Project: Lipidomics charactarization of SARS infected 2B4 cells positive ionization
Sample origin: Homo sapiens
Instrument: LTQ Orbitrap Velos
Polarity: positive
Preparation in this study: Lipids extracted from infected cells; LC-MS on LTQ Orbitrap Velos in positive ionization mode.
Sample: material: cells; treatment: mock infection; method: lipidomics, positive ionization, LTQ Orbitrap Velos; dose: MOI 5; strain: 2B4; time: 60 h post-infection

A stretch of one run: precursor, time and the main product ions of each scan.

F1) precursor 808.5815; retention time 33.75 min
183.996 [100]
184.875 [4]
482.353 [21]
537.400 [5]
621.460 [5]
623.511 [8]
649.471 [9]
650.534 [14]
666.455 [4]
667.543 [9]
678.571 [3]
749.534 [4]
790.566 [79]
791.521 [5]

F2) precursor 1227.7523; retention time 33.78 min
366.150 [5]
520.589 [28]
521.553 [10]
682.587 [7]
731.680 [6]
741.473 [9]
752.564 [6]
753.618 [14]
788.620 [9]
840.590 [7]
844.677 [40]
862.771 [16]
900.668 [23]
968.663 [9]
1006.768 [35]
1008.583 [13]
1024.735 [41]
1063.684 [5]
1064.742 [7]
1065.755 [10]
1098.873 [7]
1102.845 [7]
1108.819 [6]
1120.593 [6]
1135.744 [6]
1164.891 [14]
1192.788 [7]
1209.752 [100]

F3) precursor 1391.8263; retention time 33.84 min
661.394 [40]
662.568 [100]
679.059 [35]
687.684 [41]
688.483 [14]
704.613 [53]
705.589 [24]
714.622 [43]
716.716 [56]
730.700 [80]
731.630 [20]
744.681 [83]
928.709 [56]

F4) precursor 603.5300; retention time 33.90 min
135.026 [4]
137.122 [2]
149.075 [5]
151.049 [3]
163.057 [5]
165.082 [3]
177.142 [2]
245.134 [5]
247.192 [13]
249.238 [3]
263.198 [11]
265.180 [70]
266.216 [2]
267.263 [6]
313.256 [3]
319.188 [14]
321.222 [17]
339.282 [6]
341.283 [29]
347.298 [3]
475.309 [4]
511.510 [3]
529.491 [17]
547.384 [11]
567.550 [3]
585.437 [11]
586.385 [4]
603.521 [100]

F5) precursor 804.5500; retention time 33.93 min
183.985 [73]
605.568 [100]
619.558 [29]
744.484 [10]
745.479 [6]
786.579 [5]

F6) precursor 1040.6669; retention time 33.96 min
518.493 [5]
536.567 [21]
698.622 [7]
860.669 [14]
878.655 [6]
1022.656 [100]

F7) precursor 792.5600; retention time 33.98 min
183.996 [19]
605.577 [13]
606.595 [19]
607.568 [100]
651.535 [5]
774.563 [4]

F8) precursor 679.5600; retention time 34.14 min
184.025 [100]
185.010 [26]
186.025 [8]
567.335 [10]
595.401 [3]
605.421 [7]
607.422 [6]
623.432 [79]
661.459 [89]

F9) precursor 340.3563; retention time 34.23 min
83.078 [12]
95.083 [16]
97.090 [13]
111.086 [10]
121.086 [14]
122.008 [5]
125.140 [8]
135.081 [21]
136.086 [7]
137.066 [8]
149.109 [13]
163.141 [10]
177.149 [6]
191.177 [6]
213.166 [6]
227.220 [6]
228.271 [5]
247.197 [33]
248.219 [19]
265.250 [72]
266.228 [29]
283.306 [6]
284.191 [32]
304.346 [49]
305.297 [18]
321.324 [9]
322.291 [100]
323.320 [48]

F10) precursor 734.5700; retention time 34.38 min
184.018 [100]
185.019 [5]
186.004 [4]
480.363 [8]
496.362 [3]
549.484 [5]
593.509 [14]
691.448 [7]
716.536 [11]

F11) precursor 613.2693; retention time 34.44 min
239.184 [43]
327.284 [4]
339.984 [18]
557.409 [6]
596.161 [100]

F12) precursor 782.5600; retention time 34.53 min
184.008 [100]
185.017 [18]
186.012 [6]
641.543 [10]
723.560 [4]

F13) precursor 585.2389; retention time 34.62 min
211.129 [28]
269.231 [5]
297.220 [4]
298.329 [4]
339.955 [16]
473.322 [5]
528.368 [4]
529.354 [58]
549.633 [3]
566.381 [6]
567.599 [45]
568.230 [100]

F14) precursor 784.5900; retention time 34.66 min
184.001 [100]
184.974 [6]
341.282 [6]
464.438 [3]
482.396 [6]
599.526 [8]
625.559 [7]
643.582 [72]
723.521 [21]
725.525 [9]
741.502 [5]
766.595 [38]

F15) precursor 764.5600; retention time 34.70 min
183.993 [100]
184.992 [6]
577.627 [3]
578.624 [4]
579.536 [44]
605.518 [7]
622.509 [7]
623.525 [71]
627.536 [4]
705.430 [3]
745.971 [3]
746.619 [8]
764.570 [22]

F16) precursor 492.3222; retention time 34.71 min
288.280 [5]
435.287 [11]
436.267 [32]
437.182 [4]
474.399 [47]
475.336 [100]

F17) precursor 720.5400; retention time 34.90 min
184.013 [100]
185.002 [26]
186.007 [10]
359.219 [5]
362.245 [15]
702.559 [8]

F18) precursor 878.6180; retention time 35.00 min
536.514 [25]
554.548 [5]
577.548 [8]
578.565 [4]
579.625 [11]
605.617 [8]
695.555 [6]
819.533 [21]
860.631 [100]
861.718 [4]

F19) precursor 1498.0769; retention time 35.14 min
718.539 [78]
732.557 [11]
780.595 [100]
794.575 [15]
901.699 [4]
963.605 [7]
1439.116 [6]

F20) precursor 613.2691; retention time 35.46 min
239.157 [44]
327.281 [5]
339.989 [16]
557.378 [26]
594.759 [4]
596.156 [100]

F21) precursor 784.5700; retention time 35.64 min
183.993 [100]
184.973 [21]
185.987 [8]
643.506 [12]
766.538 [6]

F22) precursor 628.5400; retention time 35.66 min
203.119 [4]
269.186 [6]
270.192 [5]
341.292 [100]
342.300 [88]
343.282 [3]
611.191 [11]

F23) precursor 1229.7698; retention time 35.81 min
366.194 [25]
522.480 [28]
528.256 [8]
540.550 [100]
603.162 [4]
700.647 [6]
702.579 [8]
716.183 [4]
796.597 [4]
864.578 [62]
865.365 [4]
897.785 [3]
905.875 [10]
907.045 [5]
932.629 [6]
971.358 [4]
995.948 [4]
1026.205 [12]
1026.838 [57]
1067.696 [23]
1081.764 [4]
1138.954 [3]
1144.979 [5]
1170.775 [3]
1184.362 [4]
1195.004 [4]
1211.906 [14]
1213.209 [3]

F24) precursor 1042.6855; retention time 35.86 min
538.573 [19]
556.529 [100]
718.567 [19]
880.032 [3]
880.743 [35]
1024.678 [9]

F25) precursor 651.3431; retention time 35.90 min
277.256 [10]
295.257 [85]
321.997 [40]
341.310 [3]
595.386 [39]
634.269 [100]

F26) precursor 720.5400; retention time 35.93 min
184.008 [100]
184.999 [28]
185.982 [11]
238.193 [3]
336.198 [75]
362.201 [6]
364.212 [6]
385.238 [35]
702.487 [16]

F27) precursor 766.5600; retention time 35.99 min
183.992 [16]
583.489 [8]
623.418 [34]
624.545 [8]
625.532 [100]
707.473 [41]

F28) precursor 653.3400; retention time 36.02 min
277.270 [4]
295.246 [38]
296.272 [16]
297.323 [17]
321.963 [11]
323.081 [5]
323.954 [15]
341.286 [7]
367.332 [3]
369.306 [3]
596.422 [8]
597.391 [20]
634.688 [9]
636.186 [100]

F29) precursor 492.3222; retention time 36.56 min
205.106 [9]
252.276 [4]
270.262 [9]
380.208 [3]
435.303 [13]
436.266 [39]
437.233 [5]
474.356 [21]
475.310 [100]
483.267 [3]
483.908 [4]

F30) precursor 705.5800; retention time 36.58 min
184.029 [100]
185.021 [33]
186.029 [14]
687.600 [19]

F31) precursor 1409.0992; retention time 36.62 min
703.603 [67]
704.624 [7]
705.772 [9]
706.574 [78]
717.647 [4]
720.596 [9]
888.841 [8]
889.633 [100]
890.435 [3]

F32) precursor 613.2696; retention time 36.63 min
239.181 [20]
339.960 [7]
501.321 [9]
557.394 [100]
596.162 [46]

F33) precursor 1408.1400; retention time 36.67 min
703.590 [48]
704.606 [100]
705.686 [52]
718.727 [5]
886.794 [21]
887.697 [66]
888.686 [47]

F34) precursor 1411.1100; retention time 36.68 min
703.609 [36]
704.598 [62]
705.588 [42]
706.561 [45]
707.551 [79]
708.548 [42]
718.609 [3]
720.701 [5]
721.566 [9]
722.612 [6]
888.743 [4]
889.655 [38]
890.638 [100]
891.649 [80]

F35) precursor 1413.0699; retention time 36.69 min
705.697 [4]
706.600 [93]
707.586 [100]
708.513 [5]
720.621 [13]
721.621 [15]
889.662 [6]
890.723 [8]
891.764 [4]
892.730 [3]
1354.130 [5]

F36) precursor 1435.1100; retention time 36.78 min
703.601 [60]
704.582 [4]
717.623 [4]
731.637 [6]
732.569 [80]
746.590 [9]
914.772 [8]
915.639 [100]
916.334 [3]

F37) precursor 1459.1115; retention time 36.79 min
703.557 [55]
717.592 [4]
756.557 [85]
770.554 [9]
939.597 [100]
940.235 [5]

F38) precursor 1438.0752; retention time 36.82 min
704.644 [4]
705.588 [6]
706.550 [93]
707.586 [4]
720.591 [11]
731.638 [5]
732.561 [100]
733.694 [6]
734.553 [5]
746.585 [14]
889.705 [4]
915.624 [8]
916.655 [5]
917.675 [5]
918.733 [7]
1379.055 [7]

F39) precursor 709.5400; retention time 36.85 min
184.002 [100]
184.997 [46]
186.002 [39]
186.997 [5]

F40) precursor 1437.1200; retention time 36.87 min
703.612 [35]
704.654 [60]
705.656 [32]
706.661 [16]
707.551 [13]
719.634 [3]
721.732 [4]
730.628 [18]
731.565 [21]
732.587 [36]
733.565 [88]
734.580 [49]
746.517 [5]
747.652 [6]
748.633 [5]
836.730 [3]
915.681 [38]
916.649 [100]
917.652 [86]
1378.058 [6]

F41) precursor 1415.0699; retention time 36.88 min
706.579 [41]
707.567 [100]
708.574 [100]
709.594 [47]
720.602 [6]
721.584 [15]
722.573 [16]
723.646 [6]
890.646 [5]
891.647 [7]
892.667 [3]
1356.069 [8]

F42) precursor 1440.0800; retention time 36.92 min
706.600 [59]
707.607 [98]
708.623 [42]
720.573 [11]
721.603 [16]
722.573 [8]
732.586 [47]
733.617 [100]
734.618 [67]
746.702 [6]
747.628 [12]
748.633 [7]
890.626 [4]
917.735 [5]
1381.021 [8]

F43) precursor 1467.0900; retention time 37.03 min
703.563 [40]
706.610 [14]
707.604 [12]
732.579 [43]
733.570 [90]
734.584 [100]
735.601 [52]
746.666 [8]
747.704 [12]
748.591 [15]
749.672 [6]
760.700 [17]
761.560 [19]
764.583 [50]
775.612 [3]
778.636 [6]
916.780 [6]
917.625 [4]
947.648 [61]
1408.126 [7]

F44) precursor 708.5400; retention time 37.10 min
184.020 [100]
185.011 [33]
186.029 [14]

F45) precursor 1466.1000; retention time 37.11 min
706.628 [5]
732.606 [60]
733.588 [100]
734.587 [60]
746.561 [8]
747.622 [12]
748.608 [9]
760.714 [7]
916.663 [6]
917.647 [4]
1407.085 [7]

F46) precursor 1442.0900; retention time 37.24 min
706.534 [26]
707.573 [69]
708.568 [82]
709.565 [69]
710.612 [17]
720.579 [3]
721.623 [9]
722.636 [13]
723.657 [8]
724.563 [4]
732.624 [19]
733.600 [75]
734.580 [100]
735.597 [83]
736.580 [30]
746.723 [3]
747.654 [7]
748.621 [15]
749.663 [9]
750.612 [4]
891.754 [5]
892.694 [5]
916.760 [4]
917.756 [5]
918.706 [4]
919.719 [3]
1383.178 [16]

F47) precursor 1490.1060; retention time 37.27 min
707.630 [4]
732.578 [88]
733.581 [7]
746.595 [14]
756.643 [3]
757.652 [6]
758.598 [100]
772.626 [12]
783.606 [6]
784.568 [5]
915.604 [5]
941.671 [6]
1431.162 [7]

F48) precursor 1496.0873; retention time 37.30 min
706.567 [6]
732.555 [84]
733.358 [3]
746.580 [13]
764.555 [100]
778.670 [13]
790.598 [9]
915.618 [7]
947.656 [4]
1437.182 [6]

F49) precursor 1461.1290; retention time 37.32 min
703.569 [51]
728.688 [5]
729.570 [4]
754.568 [3]
755.595 [4]
758.558 [77]
772.612 [8]
940.813 [5]
941.664 [100]

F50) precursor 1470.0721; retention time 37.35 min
704.596 [3]
706.589 [76]
720.611 [11]
735.594 [3]
764.578 [100]
765.617 [4]
766.682 [5]
767.593 [3]
778.620 [11]
947.645 [6]
949.723 [5]
950.724 [4]
1411.181 [5]

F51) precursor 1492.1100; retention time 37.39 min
732.599 [68]
733.609 [91]
734.621 [50]
746.622 [9]
747.620 [11]
748.704 [8]
758.624 [53]
759.619 [100]
760.629 [78]
772.690 [7]
773.629 [13]
774.687 [9]
915.735 [4]
916.681 [4]
917.747 [5]
942.718 [5]
943.676 [4]
1433.142 [10]
